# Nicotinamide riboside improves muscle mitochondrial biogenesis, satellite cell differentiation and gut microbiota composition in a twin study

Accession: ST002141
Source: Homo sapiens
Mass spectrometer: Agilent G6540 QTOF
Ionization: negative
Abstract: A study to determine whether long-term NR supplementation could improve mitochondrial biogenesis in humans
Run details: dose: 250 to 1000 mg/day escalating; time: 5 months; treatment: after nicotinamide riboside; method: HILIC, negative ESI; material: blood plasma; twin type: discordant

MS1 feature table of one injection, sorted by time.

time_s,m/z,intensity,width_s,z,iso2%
469,344.989,9.5e2,18,-,-
469,394.988,8.4e2,10,-,-
470,436.992,9.9e2,21,-,-
470,360.988,9.5e2,6,-,-
470,366.995,9.4e2,4,-,-
470,494.996,8.3e2,12,-,-
470,422.998,8.3e2,36,-,-
471,334.995,9.6e2,13,-,-
471,428.992,9.0e2,10,-,-
471,539.001,8.2e2,5,-,-
471,484.994,9.0e2,23,-,-
471,516.995,8.7e2,23,-,-
471,563.000,8.4e2,18,-,-
471,452.999,8.2e2,20,-,-
472,454.994,9.0e2,7,-,-
472,388.993,9.0e2,8,-,-
472,432.995,9.0e2,22,-,-
473,300.994,1.3e3,9,-,-
473,352.994,9.0e2,6,-,-
473,438.999,8.7e2,10,-,-
473,370.994,8.6e2,15,-,-
474,318.987,1.1e3,22,-,-
474,383.000,8.6e2,10,-,-
474,576.998,8.5e2,17,-,-
475,336.859,1.2e3,5,-,-
475,376.988,9.9e2,17,-,-
475,450.983,9.5e2,5,-,-
475,278.991,9.2e2,5,-,-
475,712.995,8.8e2,9,-,-
477,350.993,1.3e3,12,-,-
477,306.997,9.1e2,26,-,-
477,564.989,9.0e2,5,-,-
477,739.006,8.3e2,3,-,-
478,268.987,1.1e3,22,-,-
478,358.995,1.1e3,57,-,-
478,436.994,9.1e2,14,-,-
478,710.999,9.0e2,6,-,-
478,423.004,8.6e2,6,-,-
478,428.997,8.5e2,5,-,-
478,627.003,8.4e2,10,-,-
478,340.998,8.4e2,27,-,-
479,598.996,9.7e2,10,-,-
479,424.989,8.5e2,8,-,-
479,653.000,8.2e2,12,-,-
480,412.993,8.5e2,12,-,-
480,388.995,1.0e3,9,-,-
480,342.987,9.9e2,9,-,-
480,456.993,9.9e2,9,-,-
480,649.000,8.3e2,14,-,-
481,472.996,9.3e2,38,-,-
481,389.002,9.2e2,8,-,-
482,506.991,1.1e3,13,-,-
482,604.999,8.3e2,12,-,-
482,440.995,1.3e3,41,-,-
482,396.994,1.0e3,10,-,-
482,482.997,9.4e2,19,-,-
482,586.998,9.3e2,24,-,-
483,532.997,9.1e2,9,-,-
483,416.999,8.3e2,5,-,-
483,556.996,8.3e2,10,-,-
483,434.994,1.1e3,6,-,-
483,314.990,1.0e3,11,-,-
483,336.990,8.8e2,7,-,-
483,432.998,8.4e2,10,-,-
483,522.996,8.3e2,37,-,-
485,274.995,8.2e2,6,-,-
485,619.010,8.2e2,7,-,-
488,668.787,8.6e2,5,-,-
489,132.868,1.1e3,12,-,-
490,244.987,9.4e2,9,-,-
490,505.001,8.7e2,12,-,-
490,372.902,8.2e2,13,-,-
491,300.998,8.8e2,4,-,-
491,376.993,9.1e2,6,-,-
493,134.865,9.1e2,19,-,-
494,494.998,8.7e2,12,-,-
495,362.992,9.7e2,7,-,-
496,338.999,8.5e2,4,-,-
496,568.995,8.2e2,24,-,-
499,344.988,1.1e3,10,-,-
499,391.000,9.6e2,5,-,-
501,406.994,1.0e3,24,-,-
502,314.990,1.1e3,17,-,-
502,423.000,8.7e2,13,-,-
502,326.990,1.0e3,15,-,-
502,356.992,9.0e2,10,-,-
503,322.994,8.5e2,8,-,-
503,408.989,8.2e2,5,-,-
504,400.994,1.0e3,15,-,-
504,382.995,8.3e2,18,-,-
506,276.994,1.0e3,31,-,-
506,400.989,9.5e2,6,-,-
506,578.996,8.7e2,13,-,-
507,521.003,8.2e2,11,-,-
507,391.001,8.8e2,3,-,-
507,322.996,8.5e2,5,-,-
507,693.004,8.2e2,13,-,-
508,543.003,8.3e2,8,-,-
508,302.989,9.4e2,6,-,-
508,456.995,8.4e2,19,-,-
